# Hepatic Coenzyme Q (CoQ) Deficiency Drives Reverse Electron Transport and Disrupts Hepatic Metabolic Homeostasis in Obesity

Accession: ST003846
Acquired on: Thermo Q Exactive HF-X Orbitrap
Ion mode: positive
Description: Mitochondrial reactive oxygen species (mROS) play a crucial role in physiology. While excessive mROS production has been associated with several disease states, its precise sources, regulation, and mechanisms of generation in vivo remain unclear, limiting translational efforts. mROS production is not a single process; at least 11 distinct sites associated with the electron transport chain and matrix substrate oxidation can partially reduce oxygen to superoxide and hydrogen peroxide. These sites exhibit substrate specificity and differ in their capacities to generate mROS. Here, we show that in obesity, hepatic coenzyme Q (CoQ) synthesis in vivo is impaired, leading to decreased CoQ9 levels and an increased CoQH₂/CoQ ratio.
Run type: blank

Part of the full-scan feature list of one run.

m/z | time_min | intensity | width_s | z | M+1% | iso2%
88.077 | 0.12 | 2.5e5 | 7 | - | - | -
114.092 | 0.21 | 2.0e6 | 10 | - | - | -
146.981 | 0.25 | 2.0e6 | 15 | - | - | -
121.967 | 0.25 | 3.6e5 | 18 | - | - | -
138.968 | 0.25 | 1.8e5 | 14 | - | - | -
144.983 | 0.37 | 4.4e6 | 15 | - | - | -
177.113 | 0.42 | 2.0e5 | 16 | - | - | -
115.095 | 0.42 | 1.3e5 | 22 | - | - | -
104.993 | 0.44 | 6.2e5 | 21 | - | - | -
97.992 | 0.44 | 2.1e5 | 65 | - | - | -
74.097 | 0.51 | 3.8e5 | 26 | - | - | -
112.979 | 0.53 | 1.2e5 | 23 | - | - | -
123.965 | 0.55 | 1.5e5 | 8 | - | - | -
88.077 | 0.58 | 2.9e5 | 12 | - | - | -
137.108 | 0.58 | 1.6e5 | 9 | - | - | -
144.983 | 0.62 | 4.6e6 | 24 | - | - | -
146.981 | 0.62 | 2.1e6 | 24 | - | - | -
104.993 | 0.62 | 6.1e5 | 19 | - | - | -
100.113 | 0.62 | 1.8e5 | 16 | - | - | -
114.092 | 0.64 | 2.1e6 | 27 | - | - | -
88.077 | 0.71 | 2.8e5 | 10 | - | - | -
121.967 | 0.80 | 3.5e5 | 24 | - | - | -
123.965 | 0.80 | 1.7e5 | 16 | - | - | -
88.077 | 0.84 | 2.8e5 | 14 | - | - | -
177.113 | 0.84 | 2.0e5 | 51 | - | - | -
112.979 | 0.91 | 1.2e5 | 11 | - | - | -
114.092 | 0.93 | 2.1e6 | 14 | - | - | -
133.086 | 0.96 | 4.1e5 | 68 | - | - | -
121.967 | 1.00 | 3.5e5 | 11 | - | - | -
123.965 | 1.00 | 1.7e5 | 8 | - | - | -
146.981 | 1.03 | 2.4e6 | 29 | - | - | -
115.095 | 1.03 | 1.4e5 | 43 | - | - | -
104.993 | 1.05 | 6.4e5 | 26 | - | - | -
628.196 | 1.09 | 6.6e5 | 4 | 1 | 45 | 32
554.177 | 1.09 | 5.5e5 | 4 | 1 | 37 | 23
702.215 | 1.09 | 4.0e5 | 5 | 1 | 58 | 38
680.482 | 1.09 | 4.0e5 | 7 | 1 | 43 | 7
536.167 | 1.09 | 3.7e5 | 5 | 1 | 41 | 22
776.234 | 1.09 | 2.4e5 | 5 | 1 | 71 | -
663.455 | 1.09 | 2.3e5 | 7 | 1 | 43 | -
721.509 | 1.09 | 1.5e5 | 9 | 1 | 54 | -
850.253 | 1.09 | 1.4e5 | 5 | 1 | 78 | -
559.133 | 1.09 | 1.3e5 | 5 | 1 | 44 | -
637.496 | 1.09 | 1.3e5 | 5 | 1 | 49 | -
537.151 | 1.09 | 1.2e5 | 4 | - | - | -
612.165 | 1.09 | 9.7e4 | 4 | - | - | -
583.379 | 1.09 | 9.5e4 | 4 | - | - | -
610.186 | 1.09 | 8.8e4 | 5 | 1 | 46 | -
743.242 | 1.09 | 8.2e4 | 4 | - | - | -
669.223 | 1.09 | 7.7e4 | 4 | - | - | -
633.152 | 1.09 | 7.3e4 | 4 | - | - | -
925.273 | 1.09 | 6.1e4 | 4 | 1 | 84 | -
924.273 | 1.09 | 5.7e4 | 5 | - | - | -
670.224 | 1.09 | 5.5e4 | 4 | - | - | -
539.147 | 1.09 | 5.2e4 | 7 | - | - | -
685.437 | 1.09 | 4.9e4 | 5 | - | - | -
291.181 | 1.12 | 5.8e5 | 5 | - | - | -
371.102 | 1.12 | 5.2e5 | 5 | 1 | 21 | 16
389.113 | 1.12 | 4.3e5 | 5 | - | - | -
297.083 | 1.12 | 4.2e5 | 5 | - | - | -
223.064 | 1.12 | 4.2e5 | 7 | - | - | -
463.132 | 1.12 | 4.2e5 | 4 | 1 | 30 | 20
411.095 | 1.12 | 2.1e5 | 5 | - | - | -
313.144 | 1.12 | 2.1e5 | 8 | 1 | 17 | -
445.121 | 1.12 | 2.0e5 | 5 | - | - | -
485.114 | 1.12 | 1.7e5 | 4 | 1 | 27 | -
480.158 | 1.12 | 1.6e5 | 4 | - | - | -
149.045 | 1.12 | 1.5e5 | 4 | - | - | -
420.333 | 1.12 | 1.5e5 | 5 | 1 | 26 | -
355.071 | 1.12 | 1.5e5 | 7 | 1 | 23 | -
167.056 | 1.12 | 1.4e5 | 4 | - | - | -
235.118 | 1.12 | 1.3e5 | 5 | - | - | -
281.052 | 1.12 | 1.0e5 | 7 | - | - | -
462.148 | 1.12 | 9.4e4 | 10 | - | - | -
319.212 | 1.12 | 9.3e4 | 4 | - | - | -
298.083 | 1.12 | 9.3e4 | 5 | - | - | -
526.363 | 1.12 | 7.7e4 | 4 | 2 | 53 | -
299.062 | 1.12 | 6.9e4 | 8 | - | - | -
595.204 | 1.12 | 6.8e4 | 5 | - | - | -
335.126 | 1.12 | 6.7e4 | 11 | - | - | -
224.064 | 1.12 | 6.5e4 | 5 | - | - | -
336.239 | 1.12 | 4.9e4 | 4 | - | - | -
248.060 | 1.12 | 4.9e4 | 7 | - | - | -
684.205 | 1.12 | 4.7e4 | 8 | - | - | -
308.207 | 1.14 | 1.9e5 | 5 | - | - | -
337.076 | 1.14 | 1.3e5 | 5 | - | - | -
301.142 | 1.14 | 8.9e4 | 14 | - | - | -
91.055 | 1.14 | 8.4e4 | 12 | - | - | -
599.392 | 1.14 | 4.7e4 | 5 | - | - | -
393.287 | 1.16 | 3.2e6 | 5 | 1 | 21 | -
376.260 | 1.16 | 9.6e5 | 5 | 1 | 21 | -
434.314 | 1.16 | 8.0e5 | 5 | 1 | 24 | 4
398.242 | 1.16 | 3.0e5 | 5 | - | - | -
421.318 | 1.16 | 2.4e5 | 5 | - | - | -
473.266 | 1.16 | 2.1e5 | 5 | 1 | 31 | -
327.009 | 1.16 | 1.8e5 | 5 | - | - | -
329.006 | 1.16 | 1.7e5 | 5 | - | - | -
415.212 | 1.16 | 1.1e5 | 5 | - | - | -
384.773 | 1.16 | 8.1e4 | 4 | - | - | -
247.227 | 1.16 | 7.6e4 | 8 | - | - | -
432.239 | 1.16 | 6.6e4 | 5 | - | - | -
444.333 | 1.16 | 6.3e4 | 4 | - | - | -
400.307 | 1.16 | 4.9e4 | 5 | - | - | -
171.139 | 1.18 | 9.7e4 | 10 | - | - | -
488.359 | 1.18 | 5.2e4 | 5 | - | - | -
576.412 | 1.18 | 5.1e4 | 4 | - | - | -
121.967 | 1.21 | 3.6e5 | 10 | - | - | -
123.965 | 1.21 | 1.6e5 | 12 | - | - | -
261.110 | 1.21 | 6.8e4 | 4 | - | - | -
163.076 | 1.21 | 6.5e4 | 15 | - | - | -
316.212 | 1.23 | 1.4e5 | 7 | - | - | -
243.183 | 1.23 | 7.2e4 | 4 | - | - | -
398.312 | 1.23 | 5.6e4 | 6 | - | - | -
88.077 | 1.25 | 2.7e5 | 17 | - | - | -
442.338 | 1.25 | 8.5e4 | 4 | - | - | -
149.060 | 1.25 | 4.5e4 | 7 | - | - | -
265.202 | 1.28 | 8.6e4 | 4 | - | - | -
138.968 | 1.30 | 2.9e5 | 61 | - | - | -
309.228 | 1.30 | 1.4e5 | 4 | - | - | -
331.210 | 1.30 | 1.1e5 | 8 | - | - | -
90.527 | 1.30 | 5.5e4 | 20 | - | - | -
97.992 | 1.32 | 3.0e5 | 15 | - | - | -
273.168 | 1.32 | 2.1e5 | 13 | 1 | 19 | -
185.022 | 1.32 | 2.1e5 | 20 | - | - | -
131.962 | 1.32 | 1.8e5 | 49 | - | - | -
142.035 | 1.32 | 1.6e5 | 18 | 1 | 14 | -
154.005 | 1.32 | 1.4e5 | 17 | - | - | -
251.186 | 1.32 | 9.9e4 | 13 | - | - | -
96.958 | 1.32 | 8.4e4 | 248 | - | - | -
140.999 | 1.32 | 6.4e4 | 17 | - | - | -
140.002 | 1.34 | 2.0e7 | 17 | 1 | 5 | 1
217.105 | 1.34 | 9.9e6 | 20 | 1 | 8 | 1
261.131 | 1.34 | 7.1e6 | 15 | 1 | 10 | 1
98.976 | 1.34 | 3.1e6 | 17 | 1 | 3 | 1
305.158 | 1.34 | 2.8e6 | 14 | 1 | 13 | -
297.992 | 1.34 | 1.3e6 | 14 | 1 | 8 | 2
256.965 | 1.34 | 9.9e5 | 14 | 1 | 6 | -
338.968 | 1.34 | 9.9e5 | 15 | 1 | 9 | -
349.184 | 1.34 | 8.3e5 | 14 | 1 | 17 | -
182.032 | 1.34 | 6.2e5 | 15 | 1 | 6 | -
165.051 | 1.34 | 5.8e5 | 15 | 1 | 7 | 18
143.995 | 1.34 | 5.1e5 | 15 | - | - | -
255.981 | 1.34 | 3.6e5 | 14 | - | - | -
296.958 | 1.34 | 3.5e5 | 15 | - | - | -
124.025 | 1.34 | 3.4e5 | 15 | 1 | 14 | 15
199.040 | 1.34 | 3.1e5 | 21 | 1 | 9 | -
274.976 | 1.34 | 3.0e5 | 14 | 1 | 7 | -
112.979 | 1.34 | 2.7e5 | 17 | - | - | -
214.955 | 1.34 | 2.6e5 | 14 | - | - | -
393.210 | 1.34 | 2.4e5 | 8 | 1 | 20 | -
201.027 | 1.34 | 2.1e5 | 15 | 1 | 12 | -
200.997 | 1.34 | 2.1e5 | 20 | - | - | -
414.955 | 1.34 | 2.0e5 | 10 | 1 | 10 | -
321.132 | 1.34 | 2.0e5 | 16 | 1 | 15 | 9
496.958 | 1.34 | 1.9e5 | 12 | - | - | -
213.971 | 1.34 | 1.6e5 | 13 | - | - | -
316.002 | 1.34 | 1.5e5 | 13 | - | - | -
299.971 | 1.34 | 1.5e5 | 13 | - | - | -
172.944 | 1.34 | 1.4e5 | 14 | - | - | -
365.158 | 1.34 | 1.0e5 | 13 | - | - | -
282.014 | 1.34 | 9.0e4 | 12 | - | - | -
454.947 | 1.34 | 8.6e4 | 13 | - | - | -
184.046 | 1.34 | 8.5e4 | 17 | - | - | -
257.960 | 1.34 | 8.3e4 | 12 | - | - | -
372.944 | 1.34 | 8.1e4 | 7 | - | - | -
166.052 | 1.34 | 8.1e4 | 14 | - | - | -
102.969 | 1.34 | 6.8e4 | 17 | - | - | -
455.981 | 1.34 | 6.6e4 | 10 | - | - | -
356.979 | 1.34 | 6.4e4 | 13 | - | - | -
437.236 | 1.34 | 6.3e4 | 7 | - | - | -
301.985 | 1.34 | 6.2e4 | 16 | - | - | -
438.916 | 1.34 | 6.2e4 | 13 | - | - | -
183.025 | 1.34 | 5.8e4 | 17 | - | - | -
162.969 | 1.34 | 5.3e4 | 19 | - | - | -
379.995 | 1.34 | 5.1e4 | 20 | - | - | -
158.997 | 1.37 | 6.8e5 | 14 | - | - | -
121.967 | 1.37 | 5.4e5 | 9 | - | - | -
177.008 | 1.37 | 3.5e5 | 17 | 1 | 5 | -
241.050 | 1.37 | 1.1e5 | 14 | - | - | -
280.926 | 1.37 | 8.3e4 | 17 | - | - | -
140.033 | 1.37 | 6.4e4 | 20 | - | - | -
232.965 | 1.37 | 6.2e4 | 14 | - | - | -
182.026 | 1.37 | 5.9e4 | 17 | - | - | -
322.991 | 1.37 | 5.4e4 | 12 | - | - | -
219.018 | 1.37 | 5.1e4 | 13 | - | - | -
342.961 | 1.37 | 5.0e4 | 13 | - | - | -
520.919 | 1.37 | 4.8e4 | 12 | - | - | -
74.097 | 1.39 | 2.7e5 | 7 | - | - | -
181.974 | 1.39 | 4.7e4 | 17 | - | - | -
290.914 | 1.41 | 4.6e4 | 20 | - | - | -
200.024 | 1.43 | 3.0e6 | 15 | - | - | -
131.962 | 1.43 | 3.1e5 | 22 | - | - | -
88.077 | 1.43 | 2.9e5 | 12 | - | - | -
378.961 | 1.43 | 1.6e5 | 19 | 1 | 10 | 12
184.972 | 1.43 | 6.6e4 | 19 | - | - | -
204.017 | 1.43 | 6.2e4 | 15 | - | - | -
278.956 | 1.43 | 5.9e4 | 21 | - | - | -
180.979 | 1.45 | 3.1e6 | 19 | 1 | 4 | 1
222.006 | 1.45 | 5.6e5 | 19 | - | - | -
218.034 | 1.45 | 4.4e5 | 17 | 1 | 9 | -
138.968 | 1.45 | 3.5e5 | 24 | - | - | -
420.971 | 1.45 | 3.1e5 | 15 | 1 | 11 | -
194.118 | 1.45 | 1.4e5 | 17 | - | - | -
215.126 | 1.45 | 1.3e5 | 15 | - | - | -
362.930 | 1.45 | 1.2e5 | 18 | - | - | -
502.975 | 1.45 | 7.9e4 | 17 | - | - | -
247.005 | 1.45 | 6.5e4 | 20 | - | - | -
262.982 | 1.47 | 1.7e6 | 23 | 1 | 6 | 2
162.009 | 1.47 | 4.1e5 | 24 | - | - | -
344.985 | 1.47 | 3.2e5 | 24 | - | - | -
402.922 | 1.47 | 4.9e4 | 21 | - | - | -
140.032 | 1.47 | 4.6e4 | 17 | - | - | -
144.983 | 1.49 | 1.3e7 | 28 | 1 | 4 | 47
103.956 | 1.49 | 2.6e6 | 25 | 1 | 2 | 48
133.960 | 1.49 | 1.6e5 | 24 | - | - | -
104.993 | 1.52 | 1.4e6 | 21 | - | - | -
179.036 | 1.52 | 8.9e5 | 21 | - | - | -
181.034 | 1.52 | 3.8e5 | 21 | 1 | 5 | -
164.007 | 1.52 | 1.7e5 | 24 | - | - | -
145.980 | 1.52 | 1.0e5 | 26 | - | - | -
120.983 | 1.52 | 5.7e4 | 18 | - | - | -
302.975 | 1.54 | 1.7e5 | 29 | - | - | -
123.965 | 1.56 | 3.7e5 | 17 | - | - | -
252.940 | 1.56 | 8.1e4 | 72 | - | - | -
121.967 | 1.58 | 8.1e5 | 27 | - | - | -
202.922 | 1.58 | 1.1e5 | 14 | - | - | -
88.076 | 1.60 | 2.9e5 | 7 | - | - | -
265.887 | 1.60 | 6.6e4 | 60 | - | - | -
267.886 | 1.60 | 6.0e4 | 22 | - | - | -
123.965 | 1.67 | 3.8e5 | 16 | 1 | 3 | -
100.113 | 1.67 | 1.7e5 | 7 | - | - | -
186.009 | 1.69 | 8.5e5 | 23 | 1 | 6 | 44
210.899 | 1.69 | 1.1e5 | 76 | - | - | -
700.629 | 1.69 | 6.7e4 | 19 | 1 | 54 | -
254.072 | 1.72 | 2.0e5 | 56 | - | - | -
274.942 | 1.72 | 1.6e5 | 57 | 1 | 10 | 92
212.897 | 1.72 | 9.3e4 | 72 | - | - | -
324.846 | 1.72 | 9.0e4 | 117 | - | - | -
256.070 | 1.72 | 8.4e4 | 37 | - | - | -
322.848 | 1.72 | 7.1e4 | 117 | - | - | -
326.844 | 1.72 | 4.4e4 | 107 | - | - | -
100.113 | 1.74 | 1.8e5 | 128 | - | - | -
358.369 | 1.76 | 1.5e5 | 12 | 1 | 23 | -
162.993 | 1.76 | 4.6e4 | 22 | - | - | -
240.056 | 1.79 | 7.8e4 | 23 | - | - | -
99.532 | 1.81 | 4.6e4 | 119 | - | - | -
231.084 | 1.83 | 1.1e5 | 4 | - | - | -
157.084 | 1.83 | 7.7e4 | 7 | - | - | -
130.159 | 1.86 | 1.4e5 | 7 | - | - | -
476.307 | 1.86 | 1.1e5 | 5 | - | - | -
365.158 | 1.86 | 8.6e4 | 19 | - | - | -
139.123 | 1.86 | 8.2e4 | 8 | - | - | -
284.207 | 1.86 | 8.1e4 | 12 | - | - | -
111.092 | 1.86 | 7.3e4 | 34 | - | - | -
217.105 | 1.88 | 9.2e6 | 145 | 1 | 9 | 1
261.131 | 1.88 | 6.1e6 | 144 | 1 | 10 | 1
305.157 | 1.88 | 2.4e6 | 144 | 1 | 12 | -
349.183 | 1.88 | 5.5e5 | 144 | - | - | -
277.105 | 1.88 | 3.1e5 | 145 | 1 | 9 | -
177.112 | 1.88 | 2.7e5 | 37 | - | - | -
233.079 | 1.88 | 2.6e5 | 48 | - | - | -
97.992 | 1.88 | 1.9e5 | 81 | - | - | -
393.210 | 1.88 | 1.5e5 | 45 | - | - | -
321.131 | 1.88 | 1.4e5 | 146 | - | - | -
124.025 | 1.88 | 8.8e4 | 145 | - | - | -
240.181 | 1.88 | 6.2e4 | 22 | - | - | -
297.202 | 1.88 | 5.8e4 | 44 | - | - | -
297.991 | 1.90 | 1.7e5 | 135 | - | - | -
255.981 | 1.90 | 5.7e4 | 142 | - | - | -
338.968 | 1.92 | 2.1e5 | 137 | 1 | 10 | -
420.971 | 1.92 | 1.1e5 | 137 | - | - | -
129.053 | 1.95 | 8.3e4 | 5 | - | - | -
202.180 | 1.97 | 2.5e5 | 5 | 1 | 12 | -
256.965 | 1.99 | 1.1e5 | 134 | - | - | -
362.929 | 1.99 | 6.5e4 | 138 | - | - | -
296.957 | 2.02 | 9.4e4 | 137 | - | - | -
378.960 | 2.02 | 6.4e4 | 137 | - | - | -
158.997 | 2.13 | 1.0e5 | 144 | - | - | -
274.975 | 2.16 | 5.2e4 | 137 | - | - | -
88.076 | 2.25 | 2.8e5 | 43 | - | - | -
200.023 | 2.29 | 6.6e5 | 142 | - | - | -
218.034 | 2.31 | 1.3e5 | 144 | - | - | -
200.997 | 2.36 | 9.3e4 | 49 | - | - | -
115.095 | 2.38 | 1.5e5 | 66 | - | - | -
88.076 | 2.45 | 2.7e5 | 8 | - | - | -
177.007 | 2.45 | 9.4e4 | 144 | - | - | -
286.918 | 2.54 | 5.7e4 | 133 | - | - | -
288.916 | 2.65 | 6.3e4 | 123 | - | - | -
80.949 | 2.70 | 5.2e4 | 7 | - | - | -
267.968 | 2.75 | 6.2e4 | 24 | - | - | -
269.966 | 2.75 | 6.2e4 | 21 | - | - | -
177.112 | 3.14 | 1.9e5 | 83 | - | - | -
131.962 | 3.27 | 1.7e5 | 94 | - | - | -
181.033 | 3.29 | 2.4e5 | 96 | - | - | -
286.943 | 3.31 | 1.0e5 | 177 | - | - | -
265.887 | 3.38 | 5.9e4 | 87 | - | - | -
267.885 | 3.38 | 5.4e4 | 86 | - | - | -
165.051 | 3.49 | 1.7e5 | 55 | - | - | -
426.988 | 3.54 | 7.4e4 | 139 | - | - | -
226.988 | 3.56 | 6.2e4 | 142 | - | - | -
187.999 | 3.56 | 4.8e4 | 145 | - | - | -
104.993 | 3.62 | 1.9e6 | 155 | 1 | 2 | -
199.001 | 3.62 | 2.6e5 | 91 | - | - | -
186.996 | 3.65 | 6.2e5 | 163 | - | - | -
268.999 | 3.65 | 2.3e5 | 152 | - | - | -
200.997 | 3.65 | 1.1e5 | 59 | - | - | -
120.102 | 3.85 | 6.3e4 | 7 | - | - | -
231.084 | 3.87 | 5.1e4 | 8 | - | - | -
368.946 | 3.87 | 5.1e4 | 91 | - | - | -
198.989 | 3.89 | 2.9e5 | 28 | - | - | -
202.922 | 4.07 | 1.7e5 | 255 | - | - | -
185.959 | 4.07 | 8.3e4 | 87 | - | - | -
162.993 | 4.07 | 4.4e4 | 105 | - | - | -
88.076 | 4.16 | 3.1e5 | 104 | - | - | -
189.053 | 4.16 | 8.6e4 | 147 | - | - | -
276.940 | 4.18 | 1.3e5 | 115 | - | - | -
173.079 | 4.20 | 3.6e6 | 177 | - | - | -
274.942 | 4.23 | 1.6e5 | 115 | - | - | -
186.009 | 4.25 | 8.5e5 | 102 | 1 | 7 | 47
100.113 | 4.28 | 3.1e5 | 58 | 1 | 6 | -
254.072 | 4.28 | 2.1e5 | 30 | 1 | 12 | 41
120.081 | 4.28 | 1.1e5 | 39 | - | - | -
152.071 | 4.28 | 8.7e4 | 12 | - | - | -
194.118 | 4.28 | 8.6e4 | 149 | - | - | -
144.928 | 4.28 | 8.2e4 | 642 | - | - | -
240.056 | 4.28 | 7.9e4 | 36 | - | - | -
192.102 | 4.28 | 7.5e4 | 28 | - | - | -
393.298 | 4.28 | 7.4e4 | 46 | 1 | 25 | -
335.126 | 4.28 | 6.3e4 | 50 | 1 | 24 | -
197.127 | 4.28 | 6.2e4 | 32 | - | - | -
318.900 | 4.28 | 5.5e4 | 32 | - | - | -
288.088 | 4.28 | 4.5e4 | 12 | - | - | -
195.123 | 4.30 | 6.5e6 | 53 | - | - | -
151.097 | 4.30 | 1.8e6 | 25 | 1 | 6 | 1
89.060 | 4.30 | 7.0e5 | 35 | 1 | 4 | -
133.086 | 4.30 | 6.6e5 | 54 | 1 | 6 | 1
122.082 | 4.30 | 5.9e5 | 9 | 1 | 4 | -
137.108 | 4.30 | 3.2e5 | 42 | 1 | 8 | -
234.918 | 4.30 | 3.2e5 | 47 | - | - | -
168.123 | 4.30 | 2.6e5 | 15 | 1 | 6 | -
274.910 | 4.30 | 1.4e5 | 33 | - | - | -
177.139 | 4.30 | 1.1e5 | 146 | 1 | 13 | -
104.071 | 4.30 | 8.4e4 | 10 | - | - | -
222.113 | 4.30 | 7.6e4 | 21 | - | - | -
301.141 | 4.30 | 7.1e4 | 75 | 1 | 26 | -
340.882 | 4.30 | 6.6e4 | 26 | - | - | -
165.139 | 4.30 | 5.7e4 | 57 | - | - | -
413.266 | 4.30 | 5.5e4 | 39 | 1 | 30 | -
359.125 | 4.30 | 5.1e4 | 10 | - | - | -
212.150 | 4.32 | 1.9e5 | 46 | 1 | 9 | -
168.946 | 4.32 | 1.7e5 | 45 | - | - | -
265.116 | 4.32 | 7.0e4 | 31 | - | - | -
158.154 | 4.32 | 6.5e4 | 42 | - | - | -
129.053 | 4.35 | 5.8e4 | 43 | - | - | -
194.079 | 4.35 | 4.4e4 | 37 | - | - | -
178.123 | 4.38 | 1.3e5 | 124 | - | - | -
194.118 | 4.40 | 7.9e4 | 28 | - | - | -
128.954 | 4.42 | 1.4e6 | 571 | - | - | -
152.949 | 4.45 | 6.5e4 | 29 | - | - | -
174.082 | 4.50 | 2.3e5 | 82 | - | - | -
118.087 | 4.55 | 6.1e4 | 16 | - | - | -
104.071 | 4.57 | 8.4e4 | 6 | - | - | -
87.092 | 4.62 | 2.8e5 | 6 | - | - | -
122.082 | 4.64 | 1.5e6 | 10 | 1 | 4 | -
144.063 | 4.64 | 2.5e5 | 10 | 1 | 4 | -
104.071 | 4.64 | 1.8e5 | 9 | - | - | -
102.128 | 4.64 | 1.4e5 | 9 | - | - | -
129.103 | 4.67 | 7.1e5 | 6 | 1 | 5 | -
73.077 | 4.72 | 1.6e6 | 4 | - | - | -
74.097 | 4.72 | 3.2e5 | 53 | 1 | 5 | -
170.129 | 4.72 | 9.0e4 | 9 | - | - | -
90.092 | 4.76 | 5.2e4 | 7 | - | - | -
156.113 | 4.84 | 7.9e4 | 7 | - | - | -
179.036 | 4.86 | 4.4e6 | 5 | 1 | 4 | 45
297.202 | 4.86 | 7.8e5 | 7 | 1 | 11 | -
267.968 | 4.86 | 5.7e5 | 7 | - | - | -
269.966 | 4.86 | 4.8e5 | 7 | - | - | -
162.009 | 4.86 | 3.8e5 | 10 | 1 | 4 | 41
253.176 | 4.86 | 3.1e5 | 7 | 1 | 12 | -
341.229 | 4.86 | 3.1e5 | 5 | 1 | 15 | -
271.965 | 4.86 | 1.1e5 | 7 | - | - | -
385.255 | 4.86 | 9.6e4 | 5 | - | - | -
120.982 | 4.86 | 8.3e4 | 4 | - | - | -
157.029 | 4.86 | 5.4e4 | 5 | - | - | -
180.033 | 4.86 | 5.3e4 | 4 | - | - | -
138.993 | 4.86 | 5.1e4 | 8 | - | - | -
250.942 | 4.93 | 8.0e4 | 14 | - | - | -
252.940 | 4.93 | 8.0e4 | 17 | - | - | -
268.999 | 4.95 | 2.7e5 | 59 | 1 | 9 | -
186.996 | 5.02 | 7.1e5 | 77 | - | - | -
138.968 | 5.02 | 1.6e5 | 25 | - | - | -
226.988 | 5.05 | 7.6e4 | 97 | - | - | -
476.307 | 5.16 | 8.9e4 | 11 | 1 | 20 | -
344.228 | 5.18 | 1.6e6 | 22 | 1 | 13 | 2
349.183 | 5.18 | 9.5e5 | 13 | 1 | 15 | 2
388.254 | 5.18 | 6.5e5 | 15 | 1 | 17 | 2
327.202 | 5.18 | 5.6e5 | 20 | 1 | 15 | -
393.210 | 5.18 | 2.7e5 | 11 | 1 | 16 | -
432.281 | 5.18 | 2.2e5 | 14 | 1 | 20 | -
321.131 | 5.18 | 1.7e5 | 33 | 1 | 13 | 11
